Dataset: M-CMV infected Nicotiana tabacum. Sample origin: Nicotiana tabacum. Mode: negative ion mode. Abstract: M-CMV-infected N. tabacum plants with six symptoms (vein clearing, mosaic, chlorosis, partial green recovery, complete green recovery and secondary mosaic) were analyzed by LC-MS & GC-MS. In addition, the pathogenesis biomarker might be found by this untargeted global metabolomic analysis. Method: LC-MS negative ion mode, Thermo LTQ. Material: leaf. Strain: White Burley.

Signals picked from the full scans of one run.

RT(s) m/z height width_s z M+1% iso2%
3 111.2 9.4e2 4 - - -
16 86.2 1.5e3 24 - - -
17 111.2 1.3e3 7 - - -
24 106.1 9.7e2 32 - - -
27 96.2 2.3e3 3 - - -
34 382.6 5.7e3 1 - - -
34 405.1 2.0e3 1 1 17 -
34 409.1 1.7e3 2 - - -
35 221.1 1.2e3 3 - - -
35 350.5 8.8e2 3 - - -
35 80.4 1.6e3 3 - - -
36 357.0 6.7e3 3 - - -
36 392.9 6.5e3 2 - - -
36 307.0 7.6e3 3 - - -
36 88.2 5.0e3 1 - - -
37 422.0 7.4e3 2 - - -
37 425.1 7.1e3 2 - - -
37 482.0 6.7e3 2 - - -
37 424.0 6.7e3 2 - - -
37 204.1 6.2e3 2 - - -
37 388.9 6.0e3 3 - - -
37 333.0 6.0e3 2 - - -
37 445.0 5.7e3 4 - - -
37 509.2 7.6e3 4 - - -
37 541.7 7.5e3 2 - - -
37 444.1 7.5e3 2 - - -
37 610.9 7.4e3 4 - - -
37 271.0 7.3e3 2 - - -
37 521.0 7.0e3 2 - - -
37 150.9 6.9e3 2 - - -
37 314.8 6.9e3 2 - - -
37 478.6 6.8e3 2 - - -
37 543.7 6.7e3 2 - - -
37 368.9 6.7e3 2 - - -
37 379.9 6.6e3 2 - - -
37 480.9 6.6e3 2 - - -
37 142.9 6.5e3 1 - - -
37 189.0 6.5e3 1 - - -
37 571.8 6.4e3 3 - - -
37 138.9 6.3e3 2 - - -
37 716.9 6.3e3 3 - - -
37 734.8 6.3e3 3 - - -
37 519.7 6.3e3 2 - - -
37 696.8 6.3e3 2 - - -
37 157.0 6.2e3 3 - - -
37 435.0 6.2e3 2 - - -
37 486.0 6.2e3 5 - - -
37 508.0 6.1e3 4 - - -
37 574.6 6.1e3 3 - - -
37 340.0 6.0e3 4 - - -
37 418.9 6.0e3 2 - - -
37 421.0 6.0e3 3 - - -
37 644.8 5.9e3 2 - - -
37 652.8 5.8e3 3 - - -
37 303.0 5.8e3 3 - - -
37 382.7 5.8e3 2 - - -
37 530.9 5.8e3 2 - - -
37 403.0 5.7e3 3 - - -
37 383.8 5.7e3 2 - - -
37 390.1 5.6e3 2 - - -
37 380.9 5.6e3 2 - - -
37 560.6 5.4e3 4 - - -
37 486.9 5.3e3 2 - - -
37 618.1 5.2e3 2 - - -
37 697.8 5.2e3 2 - - -
37 721.9 5.1e3 5 - - -
37 580.9 4.8e3 2 - - -
37 654.0 4.8e3 4 - - -
37 330.9 4.8e3 2 - - -
37 655.7 4.8e3 2 - - -
37 536.0 4.8e3 4 - - -
37 646.9 4.8e3 3 - - -
37 608.8 4.7e3 2 - - -
37 889.7 4.6e3 3 - - -
37 816.3 4.6e3 6 - - -
37 328.9 4.5e3 2 - - -
37 206.1 4.5e3 2 - - -
37 722.8 4.5e3 4 - - -
37 555.6 4.5e3 4 - - -
37 348.0 4.5e3 6 - - -
37 540.0 4.5e3 1 - - -
37 127.0 4.2e3 5 - - -
37 294.9 4.1e3 5 - - -
37 419.9 4.0e3 2 - - -
37 243.1 3.9e3 8 - - -
37 240.0 3.8e3 2 - - -
37 783.0 3.6e3 6 - - -
37 955.4 3.1e3 4 - - -
37 911.7 2.9e3 3 - - -
38 378.8 7.1e3 2 - - -
38 516.8 6.9e3 1 - - -
38 532.9 6.8e3 4 - - -
38 640.8 6.8e3 4 - - -
38 559.7 6.7e3 2 - - -
38 276.9 6.5e3 2 - - -
38 674.7 6.4e3 2 1 56 -
38 452.8 6.3e3 2 - - -
38 739.9 6.1e3 2 - - -
38 199.0 6.0e3 2 - - -
38 504.9 5.9e3 3 - - -
38 649.0 5.7e3 3 - - -
38 240.9 5.7e3 2 - - -
38 636.5 5.7e3 3 - - -
38 522.8 5.7e3 2 - - -
38 412.8 5.5e3 2 - - -
38 460.8 5.5e3 3 - - -
38 390.9 5.5e3 3 - - -
38 442.8 5.4e3 3 - - -
38 678.8 5.4e3 4 - - -
38 456.8 5.4e3 2 - - -
38 404.8 5.3e3 2 - - -
38 512.8 5.3e3 7 - - -
38 840.6 5.2e3 4 - - -
38 551.8 5.2e3 5 - - -
38 482.8 5.1e3 3 - - -
38 576.8 5.0e3 2 - - -
38 730.5 5.0e3 3 - - -
38 555.0 5.0e3 4 - - -
38 616.7 5.0e3 5 - - -
38 521.9 4.9e3 2 - - -
38 494.0 4.9e3 2 - - -
38 537.8 4.9e3 2 - - -
38 609.9 4.9e3 2 - - -
38 414.0 4.8e3 3 - - -
38 533.9 4.8e3 5 - - -
38 627.8 4.8e3 6 - - -
38 557.7 4.8e3 2 - - -
38 682.7 4.6e3 2 - - -
38 523.9 4.6e3 3 - - -
38 712.8 4.5e3 4 - - -
38 647.7 4.5e3 2 - - -
38 278.9 4.4e3 2 - - -
38 626.7 4.4e3 2 - - -
38 658.6 4.4e3 4 - - -
38 454.7 4.3e3 3 - - -
38 445.9 4.3e3 4 - - -
38 313.0 4.2e3 4 - - -
38 894.9 4.2e3 5 - - -
38 586.8 4.1e3 3 - - -
38 624.7 4.1e3 3 - - -
38 298.1 3.9e3 5 - - -
38 625.8 3.7e3 4 - - -
38 573.9 3.6e3 5 - - -
38 205.0 3.5e3 5 - - -
38 727.9 3.0e3 3 - - -
38 211.9 7.4e3 2 - - -
38 273.0 6.7e3 2 - - -
38 197.9 6.6e3 2 - - -
38 120.1 6.4e3 15 - - -
38 292.1 6.3e3 5 - - -
38 662.8 6.2e3 2 1 57 -
38 183.1 6.1e3 5 - - -
38 649.8 6.1e3 3 - - -
38 309.0 6.0e3 4 - - -
38 602.4 5.8e3 3 - - -
38 725.9 5.5e3 4 - - -
38 581.9 5.4e3 4 - - -
38 671.0 5.3e3 3 - - -
38 549.9 5.3e3 6 - - -
38 671.9 5.0e3 3 - - -
38 710.8 4.8e3 3 - - -
38 664.8 4.6e3 3 - - -
38 742.7 4.5e3 4 - - -
38 695.8 4.5e3 2 - - -
38 505.9 4.4e3 3 - - -
38 563.7 4.4e3 5 - - -
38 658.0 4.3e3 6 - - -
38 578.7 4.3e3 2 - - -
38 660.5 4.2e3 2 - - -
38 683.7 4.0e3 4 - - -
38 692.7 4.0e3 2 - - -
38 817.3 3.9e3 5 - - -
38 777.7 3.8e3 3 - - -
38 718.9 3.6e3 4 - - -
38 619.8 3.6e3 3 - - -
38 893.7 3.6e3 4 - - -
38 783.7 3.4e3 2 - - -
38 720.8 3.2e3 5 - - -
38 787.0 3.2e3 4 - - -
38 397.8 3.0e3 4 - - -
38 715.9 3.0e3 5 - - -
38 811.8 2.9e3 3 - - -
38 812.9 2.7e3 3 - - -
39 309.9 7.6e3 3 - - -
39 440.9 7.1e3 3 - - -
39 335.7 6.5e3 3 - - -
39 540.7 6.3e3 2 - - -
39 538.6 6.3e3 2 - - -
39 440.0 5.0e3 4 - - -
39 679.7 4.8e3 2 - - -
39 614.5 4.7e3 3 - - -
39 842.9 4.6e3 4 - - -
39 706.7 4.6e3 2 - - -
39 968.3 4.5e3 4 - - -
39 575.6 4.5e3 2 - - -
39 765.5 4.5e3 3 - - -
39 688.5 4.3e3 3 - - -
39 234.1 4.3e3 4 - - -
39 584.8 4.3e3 3 - - -
39 605.8 4.3e3 6 - - -
39 772.6 4.2e3 5 - - -
39 681.7 4.1e3 2 - - -
39 713.6 4.0e3 2 - - -
39 686.0 3.8e3 3 - - -
39 763.5 3.7e3 3 - - -
39 632.2 3.5e3 2 - - -
39 886.8 3.2e3 4 - - -
39 598.9 3.1e3 6 - - -
39 930.7 3.0e3 4 - - -
39 944.0 2.9e3 3 - - -
39 788.6 2.8e3 3 - - -
39 736.0 7.4e3 4 - - -
39 301.0 6.7e3 4 - - -
39 642.8 6.6e3 2 - - -
39 770.6 6.6e3 3 1 61 -
39 704.8 6.4e3 4 - - -
39 299.9 6.4e3 2 - - -
39 768.5 6.1e3 2 - - -
39 677.7 6.0e3 4 - - -
39 669.9 6.0e3 2 - - -
39 462.7 5.6e3 2 - - -
39 709.8 5.4e3 3 - - -
39 461.9 5.4e3 3 - - -
39 767.6 5.4e3 4 - - -
39 601.4 5.3e3 4 - - -
39 401.9 5.2e3 4 - - -
39 883.5 5.2e3 4 - - -
39 737.6 4.9e3 3 - - -
39 650.7 4.8e3 4 - - -
39 702.5 4.7e3 2 - - -
39 780.6 4.6e3 5 - - -
39 871.6 4.5e3 4 - - -
39 847.6 4.4e3 3 - - -
39 503.8 4.1e3 5 - - -
39 808.7 3.9e3 3 - - -
39 972.5 3.6e3 4 - - -
39 587.9 3.5e3 5 - - -
39 550.8 3.5e3 4 - - -
39 747.2 3.5e3 6 - - -
39 825.4 3.4e3 4 - - -
39 826.7 3.4e3 4 - - -
39 862.9 3.1e3 5 - - -
39 469.8 2.7e3 2 - - -
39 152.1 7.3e3 5 - - -
39 703.8 6.4e3 4 - - -
39 450.8 5.9e3 5 - - -
39 827.8 4.8e3 3 - - -
39 778.5 4.7e3 4 - - -
39 865.7 4.7e3 3 - - -
39 652.0 4.6e3 6 - - -
39 852.6 3.9e3 2 - - -
39 802.1 3.5e3 5 - - -
39 750.0 3.3e3 4 - - -
39 528.8 3.0e3 5 - - -
39 756.9 3.0e3 3 - - -
39 599.6 3.0e3 5 - - -
40 446.9 6.4e3 5 - - -
40 548.8 6.1e3 5 - - -
40 447.9 4.7e3 4 - - -
40 947.4 4.5e3 2 - - -
40 470.9 4.4e3 4 - - -
40 754.0 4.4e3 3 - - -
40 797.8 3.8e3 6 - - -
40 784.8 3.6e3 4 - - -
40 846.7 3.5e3 3 - - -
40 749.0 2.8e3 3 - - -
40 979.6 2.5e3 3 - - -
40 331.2 6.5e3 2 - - -
40 790.4 6.3e3 4 - - -
40 792.0 5.7e3 2 1 60 -
40 510.0 5.5e3 2 - - -
40 694.9 5.4e3 6 - - -
40 472.0 4.9e3 1 - - -
40 884.4 4.8e3 4 - - -
40 322.0 4.3e3 6 - - -
40 859.9 4.2e3 3 - - -
40 376.9 4.2e3 6 - - -
40 909.3 4.2e3 2 - - -
40 759.9 4.1e3 4 - - -
40 685.6 3.9e3 4 - - -
40 752.9 3.8e3 3 - - -
40 612.0 3.7e3 5 - - -
40 984.2 3.7e3 2 - - -
40 464.0 3.4e3 4 - - -
40 874.2 3.4e3 3 - - -
40 878.0 3.1e3 3 - - -
40 951.6 3.1e3 3 - - -
40 919.7 3.1e3 3 - - -
40 958.5 2.9e3 3 - - -
40 794.1 2.8e3 3 - - -
40 558.1 2.5e3 5 - - -
41 148.2 7.0e3 3 - - -
41 628.9 6.4e3 4 - - -
41 433.9 6.3e3 3 - - -
41 572.3 6.2e3 1 - - -
41 325.0 6.1e3 3 - - -
41 938.7 5.6e3 4 1 86 -
41 473.2 5.3e3 3 - - -
41 579.3 4.9e3 2 1 60 -
41 379.1 4.9e3 2 - - -
41 307.9 4.8e3 4 - - -
41 762.7 4.4e3 5 - - -
41 541.3 4.0e3 1 - - -
41 895.7 4.0e3 6 - - -
41 908.1 3.3e3 2 - - -
41 634.2 3.2e3 4 - - -
41 326.9 3.0e3 6 - - -
41 539.0 3.0e3 5 - - -
41 696.8 2.8e3 3 - - -
41 622.3 2.5e3 2 - - -
41 106.1 2.5e3 5 - - -
41 978.5 2.3e3 3 - - -
41 252.2 2.2e3 5 - - -
41 397.1 7.6e3 3 - - -
41 442.0 5.0e3 6 - - -
41 821.9 5.0e3 4 - - -
41 591.0 4.8e3 6 - - -
41 394.0 3.7e3 3 - - -
41 329.0 3.2e3 3 - - -
41 679.0 2.7e3 4 - - -
41 390.1 2.6e3 7 - - -
41 567.1 2.5e3 3 - - -
41 756.2 2.4e3 2 - - -
41 481.0 2.3e3 4 - - -
41 380.3 2.3e3 2 - - -
41 306.9 2.0e3 5 - - -
42 426.1 4.7e3 3 - - -
42 218.2 4.3e3 9 - - -
42 351.0 4.2e3 3 - - -
42 476.0 3.8e3 2 - - -
42 568.9 3.7e3 3 - - -
42 469.1 3.3e3 4 - - -
42 681.1 3.2e3 5 - - -
42 428.0 3.1e3 4 - - -
42 496.9 2.8e3 5 - - -
42 358.1 2.4e3 5 - - -
42 139.0 2.3e3 23 - - -
42 638.1 2.1e3 2 - - -
42 150.1 4.7e3 6 - - -
42 182.1 2.6e3 5 - - -
42 615.0 2.4e3 5 1 63 -
42 486.9 2.0e3 6 - - -
42 169.0 1.9e3 5 - - -
42 825.2 1.4e3 4 - - -
43 218.9 7.2e3 11 - - -
43 666.1 2.6e3 5 - - -
43 506.0 2.4e3 5 - - -
43 204.1 2.0e3 3 - - -
43 585.5 2.0e3 4 - - -
43 502.0 1.9e3 3 - - -
43 343.0 1.9e3 5 - - -
43 609.0 1.9e3 5 - - -
43 545.9 1.8e3 3 - - -
43 685.3 1.7e3 5 - - -
43 518.9 1.5e3 5 - - -
43 128.0 6.8e3 3 - - -
43 321.0 4.3e3 5 - - -
43 503.1 3.3e3 5 - - -
43 303.9 3.3e3 4 - - -
43 482.0 2.8e3 2 - - -
43 421.0 2.8e3 4 - - -
43 603.8 2.7e3 3 - - -
43 419.8 2.5e3 5 - - -
43 340.0 2.4e3 3 - - -
43 484.1 2.2e3 6 - - -
43 404.9 2.2e3 3 - - -
43 566.0 2.1e3 5 - - -
43 452.1 2.0e3 6 - - -
43 559.0 2.0e3 5 - - -
43 628.8 2.0e3 4 - - -
43 563.0 1.9e3 2 - - -
43 516.9 1.9e3 4 - - -
43 237.8 1.8e3 5 - - -
43 276.8 5.7e3 6 - - -
43 416.9 4.7e3 2 - - -
43 378.9 4.7e3 4 - - -
43 478.9 4.1e3 3 - - -
43 194.3 4.1e3 5 - - -
43 155.1 3.6e3 6 - - -
43 302.9 3.2e3 5 - - -
43 460.3 3.1e3 2 - - -
43 485.6 3.1e3 3 - - -
43 319.6 2.4e3 2 - - -
43 457.1 2.3e3 5 - - -
43 474.1 2.1e3 4 - - -
43 459.1 1.9e3 4 - - -
43 428.8 1.9e3 4 - - -
43 701.9 1.8e3 2 - - -
44 354.1 7.1e3 4 - - -
44 189.1 5.4e3 3 - - -
44 322.9 5.2e3 5 - - -
44 523.9 3.8e3 1 - - -
44 339.0 2.8e3 4 - - -
44 200.3 2.8e3 7 - - -
44 476.7 2.7e3 4 - - -
44 500.9 2.6e3 5 - - -
44 357.0 2.5e3 7 - - -
44 461.8 2.4e3 2 - - -
44 462.8 2.3e3 2 - - -
44 344.9 2.2e3 5 - - -
